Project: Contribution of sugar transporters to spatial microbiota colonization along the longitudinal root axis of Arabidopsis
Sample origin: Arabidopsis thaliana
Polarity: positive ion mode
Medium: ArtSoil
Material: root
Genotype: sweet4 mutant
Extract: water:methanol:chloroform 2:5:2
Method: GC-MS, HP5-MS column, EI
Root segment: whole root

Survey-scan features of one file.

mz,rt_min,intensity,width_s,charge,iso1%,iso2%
161.0,6.34,4.2e3,2,1,15,19
207.0,6.36,1.1e4,2,1,19,22
281.1,6.36,3.6e3,2,1,25,14
192.9,6.36,2.9e3,2,1,20,16
237.0,6.36,2.5e3,1,-,-,-
123.9,6.39,1.6e3,1,-,-,-
173.1,6.42,3.6e3,1,1,17,-
117.0,6.43,6.0e3,2,-,-,-
98.1,6.43,4.2e3,2,-,-,-
83.0,6.43,3.7e3,2,-,-,-
144.0,6.43,3.6e3,1,-,-,-
159.0,6.43,1.3e3,2,-,-,-
201.1,6.43,1.1e4,1,1,17,6
145.0,6.43,6.3e3,1,-,-,-
160.1,6.43,5.7e3,1,1,18,13
129.1,6.43,3.8e3,2,-,-,-
99.0,6.43,1.3e3,2,-,-,-
154.0,6.48,3.3e3,2,-,-,-
66.8,6.49,2.3e3,4,-,-,-
217.0,6.49,5.4e3,1,-,-,-
170.0,6.49,4.3e3,2,1,16,-
218.0,6.49,1.4e3,1,-,-,-
120.0,6.50,2.0e3,2,-,-,-
146.1,6.50,4.2e3,4,-,-,-
102.0,6.50,2.9e3,2,-,-,-
173.0,6.54,2.2e3,2,-,-,-
154.0,6.54,1.1e4,2,1,20,8
146.1,6.56,3.7e3,1,-,-,-
66.9,6.59,3.3e3,6,-,-,-
117.0,6.59,1.0e4,2,-,-,-
145.1,6.59,1.0e4,2,-,-,-
129.0,6.59,7.2e3,2,-,-,-
115.0,6.59,6.2e3,2,-,-,-
109.0,6.59,5.0e3,2,-,-,-
160.1,6.59,4.2e3,2,-,-,-
173.1,6.59,3.2e3,1,-,-,-
161.0,6.59,1.3e3,1,-,-,-
159.0,6.59,9.0e3,2,-,-,-
143.0,6.59,7.3e3,2,-,-,-
146.1,6.59,5.0e3,2,-,-,-
111.1,6.59,4.3e3,2,-,-,-
95.0,6.59,1.9e3,2,-,-,-
144.0,6.59,1.9e3,2,-,-,-
198.0,6.59,1.5e3,1,-,-,-
113.1,6.60,7.2e3,2,-,-,-
85.1,6.62,9.9e3,2,-,-,-
84.1,6.62,4.3e3,2,-,-,-
146.1,6.62,3.4e3,2,-,-,-
99.0,6.62,1.9e3,3,-,-,-
151.0,6.64,4.2e3,2,-,-,-
152.0,6.64,1.8e3,1,-,-,-
244.0,6.65,8.1e3,1,1,17,11
274.0,6.65,1.9e3,1,-,-,-
218.1,6.66,3.9e3,2,-,-,-
191.0,6.66,3.1e3,2,-,-,-
101.8,6.66,2.4e3,2,-,-,-
190.1,6.66,8.1e3,2,-,-,-
100.0,6.66,6.1e3,2,-,-,-
94.0,6.66,3.0e3,2,-,-,-
128.0,6.66,2.5e3,2,-,-,-
114.0,6.66,1.5e3,2,-,-,-
112.1,6.66,1.5e3,2,-,-,-
129.1,6.66,1.4e3,1,-,-,-
204.0,6.67,3.2e3,2,-,-,-
85.0,6.69,4.1e3,2,-,-,-
217.0,6.71,1.3e3,2,-,-,-
66.9,6.75,1.9e3,6,-,-,-
85.0,6.76,2.3e3,3,-,-,-
155.0,6.77,2.3e3,1,-,-,-
183.0,6.80,1.3e3,1,-,-,-
240.0,6.83,7.6e3,2,1,16,8
221.1,6.83,3.5e3,2,-,-,-
176.0,6.83,1.8e3,2,-,-,-
225.0,6.84,6.7e3,2,1,22,14
332.1,6.84,4.7e3,1,1,26,14
278.0,6.84,3.4e3,2,1,27,16
205.0,6.84,2.9e3,2,-,-,-
150.9,6.84,1.8e3,2,-,-,-
155.0,6.84,8.1e3,2,1,15,-
204.0,6.84,3.4e3,2,-,-,-
105.0,6.84,5.8e3,3,-,-,-
81.0,6.85,8.7e3,2,-,-,-
95.1,6.85,8.4e3,2,-,-,-
68.0,6.85,4.7e3,2,-,-,-
114.0,6.85,2.7e3,2,-,-,-
168.0,6.85,1.5e3,1,-,-,-
96.1,6.85,1.2e4,2,-,-,-
122.1,6.85,1.0e4,1,-,-,-
124.1,6.85,9.7e3,2,1,17,-
67.0,6.85,9.5e3,1,-,-,-
138.1,6.85,7.7e3,1,-,-,-
141.1,6.85,6.9e3,2,-,-,-
94.1,6.85,6.6e3,2,-,-,-
123.1,6.85,6.3e3,2,-,-,-
80.1,6.85,6.1e3,2,-,-,-
111.1,6.85,4.6e3,2,-,-,-
112.0,6.85,4.3e3,2,-,-,-
93.0,6.85,4.0e3,2,-,-,-
101.0,6.85,3.5e3,2,-,-,-
121.0,6.85,3.2e3,2,-,-,-
109.0,6.85,2.6e3,2,-,-,-
100.0,6.85,5.5e3,2,-,-,-
65.1,6.85,2.5e3,3,-,-,-
113.0,6.85,2.3e3,2,-,-,-
190.0,6.85,1.7e3,2,-,-,-
265.0,6.90,4.1e3,2,1,24,-
193.0,6.90,2.4e3,2,1,21,16
249.0,6.90,2.4e3,2,1,26,-
325.1,6.90,1.0e4,2,1,32,20
207.0,6.90,6.9e3,2,1,22,17
267.0,6.90,1.6e3,2,1,26,16
129.0,6.90,3.1e3,2,-,-,-
228.0,6.91,6.0e3,2,1,16,10
140.1,6.91,4.5e3,2,-,-,-
96.1,6.92,1.1e4,2,-,-,-
67.0,6.92,9.0e3,2,-,-,-
80.0,6.92,6.3e3,2,-,-,-
123.1,6.92,6.0e3,2,-,-,-
81.1,6.92,9.5e3,2,-,-,-
124.1,6.92,9.3e3,2,1,17,-
138.1,6.92,7.5e3,2,-,-,-
95.1,6.92,7.1e3,2,-,-,-
141.1,6.92,6.5e3,2,-,-,-
122.1,6.92,6.3e3,2,-,-,-
94.0,6.92,5.9e3,2,-,-,-
112.1,6.92,4.3e3,1,-,-,-
93.0,6.92,4.3e3,2,-,-,-
111.1,6.92,3.9e3,2,-,-,-
121.0,6.92,2.6e3,2,-,-,-
115.0,6.95,3.8e3,3,-,-,-
251.1,6.95,1.0e4,2,1,23,-
171.0,6.95,8.5e3,3,1,11,-
113.0,6.95,7.4e3,2,-,-,-
161.0,6.96,1.9e3,3,-,-,-
210.0,6.96,7.7e3,2,-,-,-
182.0,6.96,2.4e3,2,-,-,-
167.0,6.96,1.6e3,3,-,-,-
68.1,6.96,7.2e3,2,-,-,-
114.0,6.96,3.7e3,3,-,-,-
120.0,6.96,2.3e3,3,-,-,-
144.0,6.96,1.7e3,2,-,-,-
212.1,6.97,5.4e3,2,1,26,9
109.0,6.97,4.4e3,3,-,-,-
220.0,6.97,3.3e3,2,-,-,-
102.0,6.97,2.6e3,3,-,-,-
195.0,6.97,2.5e3,2,-,-,-
99.0,6.97,2.4e3,3,-,-,-
206.0,6.97,1.5e3,2,-,-,-
196.9,6.97,1.3e3,2,-,-,-
196.0,6.97,1.3e3,2,-,-,-
156.0,6.97,3.1e3,2,-,-,-
190.0,6.98,2.6e3,2,-,-,-
219.0,6.98,1.3e3,2,-,-,-
204.0,6.98,1.7e3,2,-,-,-
189.0,6.98,1.6e3,2,-,-,-
173.0,6.99,3.0e3,1,1,13,-
145.0,6.99,2.7e3,2,-,-,-
146.1,6.99,3.8e3,1,-,-,-
94.9,7.01,1.8e3,2,-,-,-
125.0,7.01,5.8e3,2,-,-,-
169.0,7.01,4.1e3,2,-,-,-
221.0,7.01,2.4e3,2,-,-,-
205.0,7.02,2.3e3,3,-,-,-
225.0,7.02,3.7e3,2,-,-,-
161.9,7.02,1.4e3,2,-,-,-
227.0,7.04,2.5e3,2,1,18,-
92.0,7.05,1.6e3,3,-,-,-
150.0,7.05,6.7e3,2,-,-,-
121.9,7.05,2.1e3,2,-,-,-
158.1,7.07,7.6e3,2,1,15,-
186.0,7.07,2.7e3,2,1,19,-
65.1,7.09,1.5e3,1,-,-,-
198.0,7.10,3.0e3,2,-,-,-
164.0,7.10,8.5e3,2,-,-,-
85.0,7.10,7.2e3,4,-,-,-
165.0,7.10,3.8e3,2,1,19,-
129.0,7.10,3.6e3,2,-,-,-
188.0,7.11,9.2e3,2,-,-,-
158.0,7.11,8.9e3,2,-,-,-
176.0,7.11,7.6e3,2,-,-,-
99.1,7.11,6.8e3,2,-,-,-
151.0,7.11,5.5e3,3,-,-,-
114.0,7.11,5.3e3,2,-,-,-
189.1,7.11,4.7e3,2,-,-,-
66.9,7.11,4.3e3,3,-,-,-
143.0,7.11,5.9e3,5,-,-,-
178.0,7.11,1.2e3,3,-,-,-
177.0,7.12,4.0e3,2,-,-,-
258.0,7.12,1.4e3,2,-,-,-
156.0,7.13,9.4e3,2,-,-,-
124.9,7.13,1.3e3,2,-,-,-
83.0,7.13,1.7e3,4,-,-,-
170.1,7.13,1.6e3,2,-,-,-
171.0,7.13,1.3e3,2,-,-,-
81.0,7.13,9.7e3,2,-,-,-
111.0,7.13,6.9e3,2,-,-,-
281.0,7.14,2.3e3,2,1,31,24
154.0,7.14,2.1e3,2,-,-,-
157.0,7.14,6.3e3,3,-,-,-
251.0,7.14,1.5e3,2,-,-,-
